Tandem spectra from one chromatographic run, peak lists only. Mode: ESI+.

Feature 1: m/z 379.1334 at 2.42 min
strong (>30%): 377.1436 379.1305
medium (5-30%): 277.0954 291.1149 319.1322
weak (<5%): 98.9727 137.0216 151.1094 163.0261 175.0704 184.0281 205.0963 218.9541 233.0609 251.0766 291.0732 321.1203 335.1024 335.1292 345.1500

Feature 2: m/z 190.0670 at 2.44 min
strong (>30%): 190.0659
medium (5-30%): 129.0724 129.0871 131.9588 139.0532 145.0190 146.0575 147.0369 149.9576 152.0648 161.0646 167.9790 186.9203

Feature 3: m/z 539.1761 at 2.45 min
strong (>30%): 539.1732
medium (5-30%): 89.0578 142.9344 181.0615 195.0589 213.0898 220.1411 220.9751 242.1021 315.1632 349.1801 364.1292 373.0806 382.0700 419.2246 421.2112 443.7573 452.1316 469.1103 483.8563 523.3336 531.5614 536.9200 537.1830
weak (<5%): 252.0649 259.1243 358.0586 413.1287 426.7871 459.1451 490.8483 515.1113 528.0956 529.8672 533.3520

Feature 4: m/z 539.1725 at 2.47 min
strong (>30%): 539.1711
medium (5-30%): 131.0725 142.9411 202.9303 234.9031 240.0996 265.0172 272.0451 277.9528 283.0983 291.2555 296.9294 305.1325 309.1189 378.1086 391.1874 408.9680 418.9092 419.2227 438.2001 439.2425 449.0498 456.0542 460.2969 480.1690 485.9745 519.2762 520.9594 521.2239 523.2631 537.1970 537.2669
weak (<5%): 182.9134 242.0450 263.9613 435.2147

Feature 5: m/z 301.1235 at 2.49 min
strong (>30%): 301.1262
medium (5-30%): 103.9112 107.0046 166.9811 206.0529
weak (<5%): 117.0408 118.9399 133.0892 139.0116 149.1308 166.9459 169.0963 179.0893 205.0777 211.0567 245.1466 299.1500

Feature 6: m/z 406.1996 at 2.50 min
strong (>30%): 87.0443 157.0860 163.0357 259.0022 282.0220 282.0607 282.1653 318.1277 324.1472 339.2278 341.2279 352.1999 364.0669 387.1527 392.1964 404.1349 404.1812 404.2481

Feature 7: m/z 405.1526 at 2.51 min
strong (>30%): 305.1563 348.0636 405.1496
medium (5-30%): 87.0450 100.0783 103.0352 133.0783 135.0450 160.9157 178.1138 193.0866 200.9632 207.0488 230.8798 254.1415 269.9919 276.1150 312.7925 318.9288 319.1916 325.1805 333.8057 344.8410 358.8148 364.1709 375.8822 386.2102 403.2231

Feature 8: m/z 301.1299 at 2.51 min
strong (>30%): 301.1254
medium (5-30%): 116.0754 138.0663 139.0839 147.1855 162.0757 177.0908 225.0468 234.9984 237.0463 241.1015 241.1562 250.0099 259.0742 275.9151 283.1781 284.0269 298.1160 299.1536 299.2087

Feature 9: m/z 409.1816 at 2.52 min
strong (>30%): 407.1899 409.1833
weak (<5%): 99.0425 169.0444 204.0011 204.1225 217.0806 227.1036 251.0798 264.9927 275.1065 292.1596 329.0796 337.2078 342.2365 346.8861 352.8360 357.2257 367.0750 376.1166 377.2656 386.9226 396.7577

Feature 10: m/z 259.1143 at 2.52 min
strong (>30%): 259.1140
medium (5-30%): 180.0602 194.9281 217.0368 231.0800 237.1105
weak (<5%): 95.0501 103.0761 158.9263 223.1641 230.2410 239.0727

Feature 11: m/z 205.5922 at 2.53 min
strong (>30%): 161.0635 183.0780
medium (5-30%): 91.0202 111.0446 112.0106 126.0450 135.1181 139.0524 145.0166 146.0150 148.0584 156.0079 159.0350 161.0118 163.0264 164.9668 169.0886 181.0483 184.0788 184.1034 189.0439 190.0509
weak (<5%): 89.0602 108.0428 124.9893

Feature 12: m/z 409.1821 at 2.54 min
strong (>30%): 407.1885 409.1827
medium (5-30%): 349.1836

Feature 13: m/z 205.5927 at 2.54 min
strong (>30%): 183.0773
medium (5-30%): 117.0425 119.0062 139.0529 148.0545 161.0371 161.0666 163.0267 181.0369 185.0732 191.0115
weak (<5%): 89.0222 100.9889 101.9913 124.9927 143.0030 145.0149 146.0165 164.8179 173.0589 175.0778 182.0722 184.1448 187.9906 189.0460 203.0245

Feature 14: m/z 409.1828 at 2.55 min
strong (>30%): 407.1889
medium (5-30%): 349.1838 409.1861

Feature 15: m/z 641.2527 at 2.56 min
strong (>30%): 371.2276
medium (5-30%): 89.0594 133.0850 156.0105 177.1121 271.0316 372.2288
weak (<5%): 90.0620 134.0837 157.0128 178.1151 221.1342 273.0285 326.9937 328.2052 373.2306

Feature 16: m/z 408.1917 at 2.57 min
strong (>30%): 349.1833 408.1902
medium (5-30%): 350.1852

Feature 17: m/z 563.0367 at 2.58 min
strong (>30%): 293.0132
medium (5-30%): 294.0114 295.0084 481.2583
weak (<5%): 86.8791 244.9365 271.0209 311.0254 312.0273 344.9986 429.0435 482.2835

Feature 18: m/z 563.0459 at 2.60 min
strong (>30%): 293.0104 481.2617
medium (5-30%): 133.1024 179.0377 201.0260 213.1226 247.0034 250.0839 258.8524 263.1620 294.0120 294.9739 295.0348 305.1037 309.0892 317.0664 317.1145 339.0625 344.1217 350.0005 377.9494 384.0944 413.0360 441.8222 457.2964 469.5511 482.2644 483.2760 485.8645 489.6929 490.8034 495.5152 502.1851 524.5761 544.1499 560.1685

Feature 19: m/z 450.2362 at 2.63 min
strong (>30%): 120.0811 158.0609 217.1876 243.9410 252.0792 252.1611 269.9134 292.9249 310.0682 335.0515 363.1181 363.1596 363.8494 369.1555 375.2794 377.1374 388.0743 395.2181 403.1616 404.0100 408.1812 423.1184 432.0680 436.8951 442.6823 447.2940 448.2693 450.2299

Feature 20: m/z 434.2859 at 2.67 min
strong (>30%): 89.0595 133.0853 415.2540 432.2802
medium (5-30%): 177.1118 221.1380 416.2568
weak (<5%): 134.0900 178.1160 265.1647 283.1754 327.1993 371.2276 417.2586 434.2896

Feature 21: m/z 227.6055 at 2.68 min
strong (>30%): 145.0170 205.0925 207.0532
medium (5-30%): 89.0570 144.9073 148.0589 157.0328 161.0632 163.0261 183.0780 189.0402 206.0909
weak (<5%): 90.0619 109.0641 139.0529 147.0559 152.0564 160.0796 161.1360 163.0033 163.9433 181.0351 183.2146 193.0488 201.0439 202.9786 204.0602 204.9756 205.8925 208.0600 219.0223 223.0054

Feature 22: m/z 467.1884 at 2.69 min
strong (>30%): 465.1949 467.1866
medium (5-30%): 207.0567 286.1258 342.1068 368.8681 383.9595 407.1881 461.1420
weak (<5%): 155.0811 187.9725 189.0405 204.9763 205.0077 227.1315 247.0860 256.0830 261.0994 265.1011 285.1367 293.0299 296.1739 329.8015 340.1787 345.8048 352.2191 360.7463 387.1030 409.1633 414.0678 419.1865 428.2212

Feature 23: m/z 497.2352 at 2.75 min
strong (>30%): 497.2355
medium (5-30%): 495.2417
weak (<5%): 196.0343 218.8386 241.7294 257.0562 261.1329 265.1012 277.0911 285.1283 288.0348 289.1630 294.0554 317.0897 341.1031 342.0800 374.7699 379.1453 389.0585 393.2245 394.2406 395.9249 419.2254 430.8985 432.1448 435.2998 437.0913 451.2213 468.2697 471.1118 473.1431 484.4101 485.8353 494.2396 494.6727 495.1797

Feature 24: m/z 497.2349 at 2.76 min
strong (>30%): 495.2405 497.2359
medium (5-30%): 437.2363
weak (<5%): 277.1168 393.2122 419.2270

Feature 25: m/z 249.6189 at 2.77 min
strong (>30%): 161.0646 189.0408 205.0906 207.0522 227.1035
medium (5-30%): 89.0581 126.0413 139.0471 145.0197 148.0559 163.0269 164.0299 174.0742 181.0369 183.0779 190.0516 196.0896 203.0875 204.0903 207.0892 218.0965 225.0621 228.1093 231.0572 233.0690
weak (<5%): 112.0263 168.0549

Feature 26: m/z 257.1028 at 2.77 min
strong (>30%): 160.0449 257.1041
medium (5-30%): 89.0621 130.0453 144.9563 147.0381 148.0560 162.9673 167.0211 173.9978 182.0591 204.0712 207.0219 220.9903 221.0367 221.1124 231.0179 235.0996 239.0451 249.0340
weak (<5%): 159.9756 181.0935 202.9976 239.1495 240.1180 247.0454 255.1526

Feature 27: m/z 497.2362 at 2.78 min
strong (>30%): 495.2410
medium (5-30%): 437.2355 497.2371

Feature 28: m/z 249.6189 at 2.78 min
strong (>30%): 189.0419 207.0539 227.1041 233.0727
medium (5-30%): 95.0477 98.0132 119.0027 126.0400 139.0558 145.0135 161.0654 163.0286 167.0398 174.0717 181.0352 183.0740 196.0862 205.0860 218.0956 225.0639 228.1096
weak (<5%): 89.0577 107.0861 133.0970 161.0403 169.0005 169.9936 203.0804 209.0634 210.9178 213.1416 215.0597 229.8027 234.0715 246.1223

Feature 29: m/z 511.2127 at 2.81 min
strong (>30%): 509.2214 511.2131
medium (5-30%): 451.2088 451.2382
weak (<5%): 98.9822 144.1337 145.0183 201.8577 203.9234 223.0776 227.0566 229.1041 233.0687 247.0883 269.1181 285.0149 296.0426 328.9923 334.9025 337.2059 345.1564 346.1163 359.1159 360.9785 374.0566 393.1977 397.7377 441.0903 463.9815 464.0175 473.0993 477.0555 479.1762 479.2454 507.2587 509.3319

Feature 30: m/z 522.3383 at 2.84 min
strong (>30%): 89.0595 133.0857 503.3060 520.3329
medium (5-30%): 177.1118 221.1372 504.3095 505.3119
weak (<5%): 87.0444 90.0634 131.0700 134.0891 265.1644 309.1906 415.2545 459.2827 522.3383

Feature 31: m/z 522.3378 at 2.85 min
strong (>30%): 89.0596 133.0856 503.3060 520.3322
medium (5-30%): 177.1118 221.1377 504.3099 505.3116
weak (<5%): 87.0446 134.0883 265.1642 309.1891 459.2814 522.3384

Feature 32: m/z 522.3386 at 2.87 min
strong (>30%): 89.0595 133.0854 503.3056 520.3331
medium (5-30%): 177.1124 221.1381 504.3095 505.3099
weak (<5%): 87.0436 134.0898 265.1641 309.1894 353.2176 459.2791 522.3395

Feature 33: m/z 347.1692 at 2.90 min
strong (>30%): 347.1664
medium (5-30%): 319.1370
weak (<5%): 147.0804 156.0341 167.0741 185.1101 199.0163 199.0991 209.1878 233.9654 237.0883 245.0532 273.1131 311.1304 314.1183 319.1084 323.0682 325.7957 327.0750

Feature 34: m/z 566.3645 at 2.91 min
strong (>30%): 89.0598 133.0858 547.3326 564.3591
medium (5-30%): 177.1116 221.1372 548.3355 566.3654
weak (<5%): 87.0438 131.0704 134.0891 265.1625 353.2154 549.3367

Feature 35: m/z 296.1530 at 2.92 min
strong (>30%): 296.1522
medium (5-30%): 88.0465 89.0597 91.0556 111.0399 117.0134 133.0575 143.0037 273.0706 294.1418
weak (<5%): 118.0760 147.0216 155.0677 158.0925 163.0283 175.0316 179.0455 184.0331 185.0379 191.0205 195.7914 196.8735 206.0709 233.0706 239.0373 247.0780 250.0970 253.0807 255.0767 259.2158 267.1519 272.1364 279.2385

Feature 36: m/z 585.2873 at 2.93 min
strong (>30%): 583.2940 585.2902
medium (5-30%): 525.2911
weak (<5%): 363.1662

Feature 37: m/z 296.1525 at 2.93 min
strong (>30%): 296.1519
medium (5-30%): 89.0609 177.0836 212.0196 250.1234 253.1215 272.1256 294.0616 294.1511
weak (<5%): 90.9480 129.0255 129.0547 134.0878 142.0350 142.0554 144.9621 147.1071 148.0693 178.1138 193.0690 205.1562 234.0757 238.0121 250.0970 253.0153 255.0771 273.0530 279.1004 279.2312 281.0924

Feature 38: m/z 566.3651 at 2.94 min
strong (>30%): 133.0855 547.3328 564.3590
medium (5-30%): 89.0596 177.1115 548.3353 566.3658
weak (<5%): 87.0444 134.0894 221.1377 265.1648 549.3402

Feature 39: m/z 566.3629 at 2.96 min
strong (>30%): 133.0856 547.3326 564.3587
medium (5-30%): 89.0595 177.1118 548.3339 566.3632
weak (<5%): 87.0442 90.0631 221.1373 265.1664 549.3408

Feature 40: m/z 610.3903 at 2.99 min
strong (>30%): 591.3583 608.3852
medium (5-30%): 89.0597 133.0857 177.1107 592.3620 610.3925
weak (<5%): 87.0445 221.1379 593.3649

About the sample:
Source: Homo sapiens
Acquired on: maXis impact HD
Method: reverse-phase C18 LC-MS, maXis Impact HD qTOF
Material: stool (fecal swab)
Extract: 90% ethanol-water
Data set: American Gut Phase 1 - Metabolomics
